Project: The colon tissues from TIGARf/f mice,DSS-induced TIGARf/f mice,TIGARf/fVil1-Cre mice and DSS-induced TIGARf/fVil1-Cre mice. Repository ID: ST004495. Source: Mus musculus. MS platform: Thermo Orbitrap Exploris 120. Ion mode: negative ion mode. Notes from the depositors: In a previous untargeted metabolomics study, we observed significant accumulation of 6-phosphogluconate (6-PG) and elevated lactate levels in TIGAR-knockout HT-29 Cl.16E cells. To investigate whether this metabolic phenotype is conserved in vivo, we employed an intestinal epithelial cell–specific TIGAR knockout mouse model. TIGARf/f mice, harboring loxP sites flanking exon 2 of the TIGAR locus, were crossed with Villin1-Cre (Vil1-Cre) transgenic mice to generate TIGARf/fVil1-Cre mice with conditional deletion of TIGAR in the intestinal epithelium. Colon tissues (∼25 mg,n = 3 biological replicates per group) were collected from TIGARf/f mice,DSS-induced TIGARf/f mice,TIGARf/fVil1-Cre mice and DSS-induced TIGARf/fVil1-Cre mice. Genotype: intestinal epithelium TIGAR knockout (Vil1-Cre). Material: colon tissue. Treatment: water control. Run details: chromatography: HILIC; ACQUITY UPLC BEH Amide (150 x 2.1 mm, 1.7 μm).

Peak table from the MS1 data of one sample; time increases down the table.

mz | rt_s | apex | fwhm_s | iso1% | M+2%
189.8616 | 234 | 1.5e5 | 5 | - | -
146.8634 | 234 | 1.3e5 | 2 | - | -
112.9856 | 234 | 6.7e5 | 3 | - | -
504.3091 | 234 | 1.8e5 | 3 | - | -
131.0714 | 235 | 8.6e5 | 3 | 6 | -
464.3146 | 235 | 4.8e5 | 3 | 24 | -
120.0316 | 235 | 3.8e5 | 8 | - | -
561.3313 | 235 | 2.8e5 | 3 | 32 | -
581.3220 | 235 | 1.5e5 | 3 | - | -
392.1194 | 235 | 1.8e5 | 3 | - | -
269.1394 | 235 | 1.3e5 | 7 | - | -
582.3422 | 235 | 1.9e5 | 2 | - | -
171.0564 | 235 | 1.6e5 | 42 | - | -
238.9481 | 236 | 3.2e5 | 3 | - | -
99.0087 | 236 | 3.1e5 | 2 | - | -
93.0207 | 236 | 2.7e5 | 24 | - | -
129.0194 | 236 | 8.8e5 | 3 | 7 | -
712.3354 | 236 | 4.7e5 | 3 | 37 | 11
1049.6781 | 236 | 4.1e5 | 2 | - | -
211.9292 | 236 | 3.2e5 | 3 | - | -
498.3547 | 236 | 2.9e5 | 3 | 35 | -
566.3827 | 236 | 2.9e5 | 3 | 43 | -
425.1226 | 236 | 2.6e5 | 3 | - | -
123.9021 | 236 | 2.3e5 | 7 | - | -
718.3523 | 236 | 2.2e5 | 3 | 38 | -
470.3233 | 236 | 1.7e5 | 3 | - | -
756.4862 | 236 | 1.4e5 | 3 | 46 | -
191.0197 | 236 | 4.7e5 | 3 | - | -
612.3051 | 236 | 2.8e5 | 3 | 40 | 32
652.3237 | 236 | 2.2e5 | 3 | - | -
794.3377 | 236 | 1.4e5 | 3 | 27 | -
112.9856 | 236 | 7.0e5 | 2 | - | -
639.3247 | 236 | 2.3e5 | 3 | - | -
513.3112 | 237 | 5.0e5 | 3 | 26 | -
524.2779 | 237 | 2.8e5 | 3 | 28 | -
166.0180 | 237 | 1.8e5 | 3 | - | -
754.4722 | 237 | 1.4e5 | 2 | 31 | -
500.2781 | 237 | 7.1e5 | 3 | 25 | -
87.0087 | 237 | 6.6e5 | 7 | - | -
169.8341 | 238 | 8.7e5 | 33 | - | -
218.8766 | 238 | 3.2e5 | 16 | - | -
460.2827 | 238 | 1.3e5 | 3 | - | -
245.8948 | 238 | 9.5e5 | 14 | - | -
167.8372 | 238 | 6.3e5 | 33 | - | -
216.8804 | 238 | 5.5e5 | 16 | - | -
189.8617 | 238 | 1.7e5 | 20 | - | -
191.8581 | 238 | 1.4e5 | 21 | - | -
209.9490 | 238 | 9.7e5 | 14 | - | -
540.3670 | 238 | 6.8e5 | 2 | 33 | 6
478.2936 | 238 | 5.2e5 | 3 | 27 | -
120.0316 | 239 | 3.5e5 | 3 | - | -
247.8923 | 239 | 1.3e5 | 6 | - | -
209.0455 | 239 | 4.0e5 | 2 | 11 | -
214.7832 | 240 | 3.0e5 | 36 | - | -
211.9467 | 240 | 1.5e5 | 14 | - | -
217.8782 | 240 | 2.6e5 | 16 | - | -
452.2779 | 241 | 5.0e5 | 3 | 21 | -
210.9500 | 241 | 1.3e5 | 13 | - | -
216.7806 | 241 | 2.9e5 | 35 | - | -
526.2930 | 241 | 2.6e5 | 3 | 31 | -
504.3097 | 242 | 1.6e5 | 3 | 26 | -
885.5492 | 242 | 8.6e5 | 3 | 51 | 17
883.5336 | 242 | 4.0e5 | 2 | 51 | -
116.9286 | 242 | 3.3e5 | 4 | - | -
212.7858 | 242 | 1.7e5 | 35 | - | -
741.1462 | 242 | 2.5e5 | 3 | 39 | 10
370.5706 | 242 | 1.7e5 | 2 | - | -
340.0799 | 243 | 7.8e5 | 5 | 16 | 32
881.5180 | 243 | 1.7e5 | 2 | 41 | -
582.2815 | 243 | 1.3e5 | 3 | 38 | -
857.5181 | 243 | 6.7e5 | 2 | 48 | -
370.0689 | 243 | 4.1e5 | 3 | 15 | -
502.2943 | 243 | 4.1e5 | 2 | 27 | -
304.1038 | 243 | 3.1e5 | 6 | 15 | -
123.9021 | 244 | 2.2e5 | 8 | - | -
218.7784 | 244 | 1.4e5 | 35 | - | -
560.2970 | 244 | 1.4e5 | 3 | 29 | -
116.9286 | 244 | 2.8e5 | 2 | - | -
466.2943 | 244 | 1.4e5 | 3 | 30 | -
859.5321 | 245 | 3.0e5 | 3 | 47 | -
476.2780 | 245 | 5.7e5 | 3 | 28 | -
119.9470 | 246 | 3.1e5 | 8 | - | -
464.3143 | 246 | 3.0e5 | 3 | 27 | -
598.3727 | 246 | 2.1e5 | 3 | 30 | -
407.2798 | 246 | 1.7e5 | 3 | 29 | -
833.5183 | 246 | 1.9e5 | 3 | 49 | -
534.2816 | 246 | 1.4e5 | 2 | 32 | -
586.3362 | 247 | 1.5e5 | 3 | 26 | -
450.2624 | 248 | 4.6e5 | 2 | 24 | -
117.0557 | 248 | 3.8e5 | 1 | - | -
171.8852 | 248 | 3.1e5 | 16 | - | -
963.6858 | 248 | 5.6e5 | 2 | 59 | 19
966.6594 | 248 | 4.6e5 | 3 | 54 | 21
438.2987 | 248 | 4.6e5 | 3 | 24 | -
119.9470 | 248 | 3.3e5 | 2 | - | -
369.2276 | 248 | 2.1e5 | 3 | 23 | -
244.8971 | 248 | 2.0e5 | 15 | - | -
939.6416 | 248 | 5.8e5 | 3 | 63 | 52
117.0558 | 249 | 6.0e5 | 2 | 5 | -
116.9285 | 249 | 2.6e5 | 1 | - | -
